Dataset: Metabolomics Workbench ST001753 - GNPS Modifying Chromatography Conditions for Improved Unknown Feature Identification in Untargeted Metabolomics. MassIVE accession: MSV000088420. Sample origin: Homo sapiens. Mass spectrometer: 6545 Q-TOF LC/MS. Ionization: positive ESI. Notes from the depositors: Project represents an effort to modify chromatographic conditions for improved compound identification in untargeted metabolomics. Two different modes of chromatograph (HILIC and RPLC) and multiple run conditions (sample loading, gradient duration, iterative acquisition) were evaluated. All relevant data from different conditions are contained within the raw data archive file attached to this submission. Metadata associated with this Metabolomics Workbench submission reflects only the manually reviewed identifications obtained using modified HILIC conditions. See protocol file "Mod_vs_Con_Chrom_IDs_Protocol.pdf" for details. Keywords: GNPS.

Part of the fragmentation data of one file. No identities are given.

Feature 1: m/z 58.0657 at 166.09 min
```text
* 42.0341|100
* 43.0421|22
* 58.0658|57
```

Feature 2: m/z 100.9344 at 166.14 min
```text
* 44.0501|12
* 55.9347|17
* 72.9373|100
```

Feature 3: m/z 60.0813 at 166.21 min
```text
* 43.0188|44
* 44.0500|100
* 45.0583|50
* 60.0805|31
```

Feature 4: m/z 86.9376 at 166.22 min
```text
* 41.0387|57
* 41.9577|28
* 42.9664|45
* 44.9908|15
* 56.9428|47
* 58.9379|8
* 69.9341|100
* 70.9409|65
```

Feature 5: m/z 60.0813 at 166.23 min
```text
* 42.0343|10
* 43.0189|16
* 44.0502|100
* 45.0576|29
* 60.0809|7
```

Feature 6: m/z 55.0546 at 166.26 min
```text
* 49.9394|100
* 55.0528|58
```

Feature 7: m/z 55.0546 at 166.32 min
```text
* 40.9706|18
* 51.0227|100
```

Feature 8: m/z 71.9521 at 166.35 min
```text
* 42.0344|47
* 42.1479|4
* 44.0502|64
* 55.0547|22
* 55.9345|100
* 55.9564|11
* 56.0497|35
* 56.9346|4
* 57.0578|64
* 71.9523|30
```

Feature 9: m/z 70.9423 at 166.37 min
```text
* 43.0185|49
* 53.9388|100
* 56.0506|24
* 70.9409|19
```

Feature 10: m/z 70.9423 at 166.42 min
```text
* 53.9388|100
* 54.0282|9
* 70.9422|70
```

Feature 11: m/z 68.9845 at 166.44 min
```text
* 40.0037|5
* 40.4939|71
* 41.0389|100
* 42.0348|47
```

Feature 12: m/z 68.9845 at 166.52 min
```text
* 40.4939|17
* 42.0353|100
* 42.0420|59
* 48.0074|31
* 55.9338|27
* 65.9657|47
```
